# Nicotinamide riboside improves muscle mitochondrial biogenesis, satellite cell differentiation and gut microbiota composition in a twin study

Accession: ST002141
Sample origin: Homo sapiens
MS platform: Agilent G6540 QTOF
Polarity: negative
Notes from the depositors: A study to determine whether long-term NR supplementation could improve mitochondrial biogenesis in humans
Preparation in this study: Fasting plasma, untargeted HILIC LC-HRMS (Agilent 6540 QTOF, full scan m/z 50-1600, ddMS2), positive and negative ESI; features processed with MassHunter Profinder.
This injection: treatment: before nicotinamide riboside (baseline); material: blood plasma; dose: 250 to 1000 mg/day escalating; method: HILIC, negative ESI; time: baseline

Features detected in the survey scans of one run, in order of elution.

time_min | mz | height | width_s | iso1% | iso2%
0.09 | 567.004 | 1.0e3 | 4 | - | -
0.09 | 667.006 | 8.8e2 | 2 | - | -
0.11 | 672.996 | 9.5e2 | 6 | - | -
0.11 | 766.998 | 9.0e2 | 6 | - | -
0.11 | 246.991 | 8.3e2 | 4 | - | -
0.12 | 737.010 | 1.1e3 | 4 | - | -
0.12 | 410.991 | 1.1e3 | 10 | - | -
0.12 | 804.995 | 8.7e2 | 3 | - | -
0.12 | 853.007 | 8.4e2 | 17 | - | -
0.13 | 542.996 | 1.1e3 | 14 | - | -
0.13 | 606.997 | 1.0e3 | 5 | - | -
0.13 | 837.001 | 8.1e2 | 5 | - | -
0.14 | 795.006 | 9.4e2 | 9 | - | -
0.14 | 743.008 | 9.3e2 | 7 | - | -
0.14 | 242.988 | 9.2e2 | 7 | - | -
0.15 | 547.000 | 1.2e3 | 10 | - | -
0.15 | 304.997 | 9.5e2 | 12 | - | -
0.16 | 388.995 | 1.0e3 | 4 | - | -
0.16 | 666.991 | 9.8e2 | 5 | - | -
0.16 | 627.002 | 9.4e2 | 7 | - | -
0.16 | 803.006 | 8.5e2 | 13 | - | -
0.16 | 690.998 | 8.4e2 | 6 | - | -
0.17 | 566.994 | 1.1e3 | 8 | - | -
0.17 | 685.000 | 9.5e2 | 11 | - | -
0.17 | 665.008 | 9.2e2 | 4 | - | -
0.17 | 771.009 | 8.9e2 | 9 | - | -
0.17 | 310.994 | 8.4e2 | 7 | - | -
0.18 | 518.994 | 1.2e3 | 17 | - | -
0.18 | 378.993 | 1.1e3 | 6 | - | -
0.18 | 284.996 | 9.6e2 | 10 | - | -
0.18 | 805.009 | 9.4e2 | 6 | - | -
0.18 | 742.994 | 9.0e2 | 4 | - | -
0.19 | 382.999 | 1.2e3 | 6 | - | -
0.19 | 713.009 | 1.0e3 | 9 | - | -
0.19 | 582.993 | 9.2e2 | 7 | - | -
0.19 | 348.998 | 9.0e2 | 6 | - | -
0.21 | 236.980 | 9.5e2 | 13 | - | -
0.21 | 733.005 | 8.9e2 | 10 | - | -
0.21 | 752.997 | 8.7e2 | 7 | - | -
0.21 | 843.007 | 8.4e2 | 13 | - | -
